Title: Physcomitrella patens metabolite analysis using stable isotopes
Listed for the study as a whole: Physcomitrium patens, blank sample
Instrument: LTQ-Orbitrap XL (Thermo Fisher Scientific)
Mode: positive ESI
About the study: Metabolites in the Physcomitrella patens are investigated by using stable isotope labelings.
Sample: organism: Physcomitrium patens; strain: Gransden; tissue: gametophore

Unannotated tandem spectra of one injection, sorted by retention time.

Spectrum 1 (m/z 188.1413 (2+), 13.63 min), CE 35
m_z = [58.175,59.189,60.169,107.077,108.124,126.162,146.096,210.196,211.290,217.194,218.178,232.136,233.175,260.263,302.184,303.255,304.333,316.190,317.200,318.199];
i = [25,30,12,100,6,39,4,70,10,21,6,43,8,4,78,16,8,35,33,10];

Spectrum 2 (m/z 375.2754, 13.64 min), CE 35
m_z = [260.194,288.235,316.187];
i = [41,15,100];

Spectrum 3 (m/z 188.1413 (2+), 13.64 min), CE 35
m_z = [58.183,59.167,60.272,107.100,108.161,126.249,210.189,211.171,217.233,218.255,232.218,233.219,260.171,302.253,303.224,304.299,316.329,317.249,318.275];
i = [25,28,15,100,6,37,83,7,18,6,51,8,6,74,13,8,51,29,9];

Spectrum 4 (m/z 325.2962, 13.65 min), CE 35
m_z = [196.164,238.201,266.202];
i = [84,8,100];

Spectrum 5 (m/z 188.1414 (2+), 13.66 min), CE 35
m_z = [58.129,59.192,60.207,107.057,108.185,126.141,145.956,179.720,210.155,211.181,217.161,218.183,232.197,233.200,260.191,302.213,303.229,304.348,316.236,317.145,318.251];
i = [23,24,16,100,9,37,11,4,77,9,18,8,40,7,4,64,14,10,33,25,7];

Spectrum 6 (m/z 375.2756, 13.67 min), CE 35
m_z = [260.166,288.274,316.217];
i = [43,15,100];

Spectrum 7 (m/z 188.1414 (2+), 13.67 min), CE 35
m_z = [58.190,59.206,60.173,107.133,108.182,126.097,179.875,210.161,211.264,217.171,218.227,232.155,233.203,260.159,302.209,303.277,304.306,316.251,317.200,318.300];
i = [25,25,12,100,5,34,5,79,11,21,7,43,7,4,69,15,10,37,33,10];

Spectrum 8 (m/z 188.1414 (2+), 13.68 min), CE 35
m_z = [58.163,59.172,60.276,107.122,108.108,126.137,127.206,210.225,211.189,217.169,218.194,232.199,233.247,302.209,303.207,304.236,316.246,317.220,318.194];
i = [26,27,15,100,13,37,6,75,18,21,10,51,14,74,26,10,39,36,13];

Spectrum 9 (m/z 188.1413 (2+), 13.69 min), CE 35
m_z = [58.155,59.144,60.225,107.095,108.082,126.172,146.018,158.663,179.802,210.188,211.179,217.125,218.284,232.186,233.178,260.262,302.229,303.206,304.222,316.283,317.166,318.125];
i = [29,27,14,100,7,36,13,4,8,66,8,19,9,45,4,5,72,20,8,40,33,9];

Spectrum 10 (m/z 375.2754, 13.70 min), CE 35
m_z = [260.183,288.230,316.207];
i = [45,15,100];

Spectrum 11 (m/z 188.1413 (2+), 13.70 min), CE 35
m_z = [58.207,59.166,60.184,107.077,108.238,126.159,158.734,179.818,210.155,211.283,217.167,218.220,232.231,233.244,260.277,302.150,303.260,304.280,316.249,317.211,318.195];
i = [23,27,13,100,7,35,5,10,76,9,19,7,45,6,5,67,14,9,32,29,9];

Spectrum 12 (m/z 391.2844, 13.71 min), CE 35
m_z = [149.072,167.120,260.233,278.911];
i = [100,22,11,32];

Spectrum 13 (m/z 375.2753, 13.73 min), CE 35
m_z = [260.141,261.169,288.286,316.180,317.241];
i = [41,7,14,100,15];

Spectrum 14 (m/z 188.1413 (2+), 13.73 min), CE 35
m_z = [58.165,59.166,60.243,107.062,126.158,158.663,179.743,210.201,217.171,218.200,232.127,302.203,303.234,304.293,316.238,317.247,318.262];
i = [25,24,12,100,39,9,12,86,22,5,53,86,7,8,45,28,6];

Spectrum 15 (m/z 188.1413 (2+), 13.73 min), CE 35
m_z = [58.207,59.182,60.182,107.109,108.185,126.191,158.634,179.820,210.189,211.261,217.138,218.143,232.186,233.235,302.219,303.166,304.184,316.252,317.172,318.239];
i = [23,26,12,100,6,35,5,16,78,10,20,7,42,9,67,15,9,45,32,10];

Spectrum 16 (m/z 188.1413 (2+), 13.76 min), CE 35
m_z = [58.183,59.170,60.254,107.109,108.177,126.191,145.946,158.825,210.218,211.300,217.118,218.178,232.173,233.170,302.203,303.254,304.262,316.215,317.234,318.279];
i = [21,23,14,100,7,35,6,4,72,8,19,5,43,7,82,15,11,33,23,10];

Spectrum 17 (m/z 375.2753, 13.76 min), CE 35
m_z = [260.215,288.193,316.199];
i = [47,15,100];

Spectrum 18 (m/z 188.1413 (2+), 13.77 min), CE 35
m_z = [58.242,59.212,60.158,107.122,108.164,126.159,210.212,211.258,217.173,218.149,232.170,233.256,302.219,303.188,304.280,316.314,317.200,318.250];
i = [25,24,9,100,6,36,72,11,18,8,44,7,73,12,10,39,29,5];

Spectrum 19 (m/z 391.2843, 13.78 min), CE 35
m_z = [149.070,167.104,260.045,278.967,373.025];
i = [100,22,5,28,5];

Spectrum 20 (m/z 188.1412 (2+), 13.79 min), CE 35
m_z = [58.213,59.187,60.174,107.123,108.168,126.229,127.174,210.207,211.185,217.139,218.173,232.129,233.135,302.188,303.195,304.278,316.205,317.190,318.226];
i = [23,25,11,100,8,36,4,77,11,19,7,53,8,66,12,12,38,28,10];

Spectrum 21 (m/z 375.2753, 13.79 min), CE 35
m_z = [260.173,288.314,316.166];
i = [44,15,100];

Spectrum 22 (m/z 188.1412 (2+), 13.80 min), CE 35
m_z = [58.193,59.170,60.189,107.113,108.146,126.172,210.187,211.243,217.157,218.304,232.208,233.187,260.266,302.210,303.227,304.225,316.206,317.202,318.333];
i = [25,23,12,100,6,37,78,9,17,6,45,6,5,71,11,7,35,29,7];

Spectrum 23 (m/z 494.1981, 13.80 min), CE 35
m_z = [291.013,329.033,347.028,476.027];
i = [5,11,5,100];

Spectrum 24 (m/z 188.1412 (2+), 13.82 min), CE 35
m_z = [58.149,59.179,60.271,107.103,108.124,126.167,210.218,211.205,217.133,218.272,232.196,233.241,302.194,303.160,304.287,316.211,317.171,318.259];
i = [25,25,12,100,9,40,73,10,22,6,51,8,75,17,12,31,30,10];

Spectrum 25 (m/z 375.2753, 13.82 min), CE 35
m_z = [260.249,288.264,316.161];
i = [44,15,100];

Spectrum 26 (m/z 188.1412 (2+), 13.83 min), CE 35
m_z = [58.156,59.174,60.205,107.097,108.126,126.146,210.189,211.187,217.199,218.105,232.202,233.173,260.252,302.194,303.187,304.345,316.255,317.183,318.189];
i = [24,29,15,100,7,39,79,9,25,6,46,7,6,71,14,7,44,32,10];

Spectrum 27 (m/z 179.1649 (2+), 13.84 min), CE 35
m_z = [149.710,170.727,269.192,286.223];
i = [10,100,14,11];

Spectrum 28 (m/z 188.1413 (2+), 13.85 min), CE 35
m_z = [58.160,59.215,60.195,107.067,108.185,126.164,210.164,211.140,217.245,218.148,232.117,233.123,260.231,302.174,303.200,304.348,316.224,317.215,318.353];
i = [24,26,11,100,8,39,68,8,18,6,45,8,5,63,17,11,31,26,10];

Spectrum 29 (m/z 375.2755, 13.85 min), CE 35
m_z = [260.164,288.240,316.188];
i = [40,15,100];

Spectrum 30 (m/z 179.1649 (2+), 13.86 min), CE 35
m_z = [149.742,170.705,269.156,286.241];
i = [10,100,15,11];
